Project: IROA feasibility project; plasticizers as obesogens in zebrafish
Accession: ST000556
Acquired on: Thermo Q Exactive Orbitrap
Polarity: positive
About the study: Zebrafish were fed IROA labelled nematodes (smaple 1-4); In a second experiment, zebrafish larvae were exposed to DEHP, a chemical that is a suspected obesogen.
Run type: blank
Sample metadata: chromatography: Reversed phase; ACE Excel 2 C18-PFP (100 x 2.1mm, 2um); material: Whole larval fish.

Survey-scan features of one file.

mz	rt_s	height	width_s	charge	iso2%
199.169	794	1.0e5	4	1	-
269.209	794	1.8e5	6	1	-
247.226	794	1.1e5	5	1	-
156.042	795	1.6e5	82	1	-
107.049	795	7.8e4	2	-	-
205.122	795	7.2e4	3	1	-
149.059	795	6.8e4	3	-	-
264.253	795	4.4e4	5	-	-
323.159	795	4.0e4	3	-	-
90.507	795	3.9e4	8	-	-
79.018	795	1.1e5	3	-	-
230.247	795	3.0e5	4	1	-
396.332	795	1.3e5	4	1	-
401.288	796	4.9e4	3	1	-
115.075	796	4.6e4	7	-	-
714.537	796	3.5e4	5	1	-
82.022	797	4.0e4	9	-	-
297.242	797	3.8e4	3	-	-
259.189	798	7.0e4	3	1	-
147.065	798	3.7e4	3	-	-
129.055	798	3.5e4	3	-	-
315.195	798	4.1e4	3	1	-
367.172	799	6.1e4	3	1	-
335.279	799	8.3e4	3	1	-
255.232	799	4.5e4	3	-	-
352.304	799	1.6e5	4	1	-
357.261	799	6.1e4	3	1	-
89.506	800	5.2e4	3	-	-
129.070	800	4.8e4	3	-	-
221.117	801	9.7e4	3	1	-
193.122	801	4.1e4	3	-	-
378.212	801	6.9e4	3	1	-
90.507	801	4.0e4	3	-	-
383.166	802	2.0e5	3	1	-
308.279	802	1.4e5	4	1	-
313.233	802	1.2e5	5	1	-
291.252	802	1.2e5	4	1	-
322.271	802	3.9e4	2	1	-
267.172	803	1.8e5	2	1	-
289.154	803	4.6e4	2	-	-
141.071	803	3.8e4	119	-	-
79.018	804	1.0e5	7	-	-
121.028	804	3.5e4	3	-	-
178.568	804	1.0e5	3	2	-
149.059	804	9.3e4	3	1	-
79.018	805	8.7e4	3	-	-
200.201	807	1.1e5	3	1	-
396.332	807	1.2e5	3	1	-
89.507	807	5.2e4	6	-	-
378.212	808	7.6e4	3	1	-
383.166	808	3.9e4	3	1	-
127.111	808	3.8e4	4	-	-
247.226	808	9.2e4	5	-	-
85.101	808	3.7e4	4	-	-
182.190	809	5.5e4	3	-	-
269.209	809	1.7e5	5	1	-
89.506	810	4.4e4	1	-	-
90.507	810	4.6e4	30	-	-
167.142	810	4.6e4	3	-	-
89.507	811	4.6e4	3	-	-
211.169	811	3.8e4	26	-	-
357.261	811	2.3e5	3	1	-
185.153	811	1.1e5	3	1	-
249.184	811	9.1e4	3	1	-
335.279	811	2.8e5	3	1	-
355.223	811	5.5e4	3	1	-
181.064	812	3.7e4	3	-	-
167.034	813	3.1e5	2	1	-
89.506	813	4.6e4	1	-	-
155.070	814	6.2e4	3	-	-
225.148	814	3.2e5	3	1	-
322.294	814	4.5e4	8	-	-
315.122	814	5.6e4	2	1	-
332.148	814	3.7e4	3	-	-
149.059	815	1.4e5	3	1	-
79.018	815	9.0e4	3	-	-
322.271	815	7.8e4	3	1	-
89.507	815	4.9e4	4	-	-
336.309	815	4.2e4	3	1	-
228.269	815	1.9e5	8	1	-
229.143	815	7.2e4	3	-	-
282.279	815	7.0e4	3	1	-
251.124	815	3.8e4	3	-	-
428.890	816	4.8e4	2	-	-
430.888	816	7.7e4	3	-	-
432.886	816	6.3e4	3	-	-
199.169	816	1.7e5	3	1	-
181.159	816	4.6e4	4	-	-
79.018	817	7.9e4	2	-	-
444.307	817	1.6e5	3	1	-
457.301	817	7.7e4	3	1	-
437.205	817	6.7e4	3	1	-
430.292	817	6.2e4	2	1	-
499.314	817	3.9e4	2	-	-
271.227	818	7.8e4	3	1	-
324.286	819	2.7e5	3	1	-
247.226	820	3.3e5	3	1	-
79.018	820	8.5e4	3	-	-
264.253	820	1.2e5	3	1	-
89.507	820	4.5e4	3	-	-
85.076	820	3.8e4	1	-	-
392.254	820	3.5e4	3	-	-
153.127	821	3.9e4	3	-	-
170.097	821	4.8e4	4	-	-
89.507	822	3.9e4	2	-	-
251.128	822	4.7e4	3	-	-
258.279	823	2.4e5	3	1	-
89.506	823	4.2e4	2	-	-
322.271	823	7.4e4	3	1	-
282.279	823	6.4e4	3	1	-
240.232	824	9.7e4	24	1	-
265.215	824	3.5e4	3	-	-
211.206	824	4.9e4	5	1	-
319.223	826	4.8e4	4	-	-
117.070	826	4.8e4	3	-	-
89.506	826	4.5e4	4	-	-
255.231	826	4.0e4	3	1	-
297.241	827	8.2e4	4	1	-
81.521	827	2.8e5	4	-	-
251.069	828	2.2e5	3	1	-
325.144	828	1.2e5	3	1	-
370.200	828	5.8e4	3	1	-
197.096	828	6.2e4	3	1	-
356.184	828	3.8e4	3	-	-
267.195	828	6.1e4	3	1	-
277.178	829	4.1e4	3	1	-
221.117	829	7.3e4	3	1	-
81.521	829	2.7e5	3	-	-
219.174	830	8.2e4	3	1	-
271.227	830	7.1e4	3	1	-
79.018	830	6.3e4	5	-	-
237.184	830	5.3e4	3	1	-
260.201	830	4.5e4	2	1	-
89.507	830	4.5e4	5	-	-
125.060	830	3.8e4	3	-	-
88.076	831	1.4e5	74	-	-
81.521	833	2.4e5	4	-	-
193.158	833	3.7e4	3	-	-
223.063	834	1.5e5	3	-	-
445.254	834	1.1e5	3	1	-
297.081	834	1.9e5	3	1	16
167.055	834	1.2e5	3	-	-
190.071	834	1.1e5	3	-	-
406.139	834	8.3e4	3	1	22
149.045	834	8.2e4	3	-	-
427.068	834	8.0e4	3	1	26
405.262	834	7.1e4	3	1	-
420.154	834	5.9e4	3	1	23
266.150	835	3.8e4	3	-	-
79.018	835	5.9e4	6	-	-
221.153	835	5.2e4	3	1	-
281.247	835	3.9e4	3	-	-
89.507	835	3.8e4	3	-	-
271.227	835	5.9e4	3	1	-
81.521	837	2.2e5	4	-	-
89.506	837	3.8e4	1	-	-
255.231	838	6.7e4	3	-	-
377.265	838	4.4e4	4	1	-
322.295	838	6.4e4	3	1	-
305.267	838	5.9e4	6	1	-
327.250	838	5.2e4	4	1	-
237.185	838	4.8e4	3	1	-
272.257	838	3.9e4	3	1	-
90.507	839	3.8e4	3	-	-
258.242	839	3.5e4	3	-	-
225.221	840	4.3e4	7	1	-
325.143	840	1.4e5	3	1	-
811.603	842	6.7e4	31	-	-
271.227	842	5.9e4	3	-	-
707.166	842	4.6e4	19	-	-
704.214	842	3.9e4	16	-	-
702.215	842	6.5e4	16	-	-
79.018	843	5.2e4	3	-	-
85.076	843	5.5e4	1	-	-
410.347	844	6.8e4	3	1	-
197.153	844	3.6e4	5	-	-
153.091	844	1.2e5	3	1	-
209.154	844	1.7e5	3	1	-
327.076	845	9.7e4	2	1	-
79.018	845	5.3e4	3	-	-
703.214	845	4.7e4	16	-	-
84.058	847	4.3e4	25	-	-
90.507	847	3.6e4	2	-	-
81.521	848	1.8e5	3	-	-
261.241	848	1.1e5	3	1	-
366.319	849	2.1e5	3	1	-
283.224	849	1.6e5	3	1	-
349.294	849	9.8e4	3	1	-
295.226	849	5.0e4	3	1	-
371.277	849	8.4e4	3	1	-
363.220	849	2.5e5	3	1	4
300.290	849	4.9e4	4	1	-
385.201	849	3.8e4	3	1	-
283.262	850	5.3e4	5	1	-
271.227	850	4.2e4	3	1	-
181.159	850	3.5e4	3	-	-
199.169	850	8.9e4	3	1	-
79.018	850	4.8e4	20	-	-
81.521	851	1.7e5	1	-	-
90.507	851	3.6e4	4	-	-
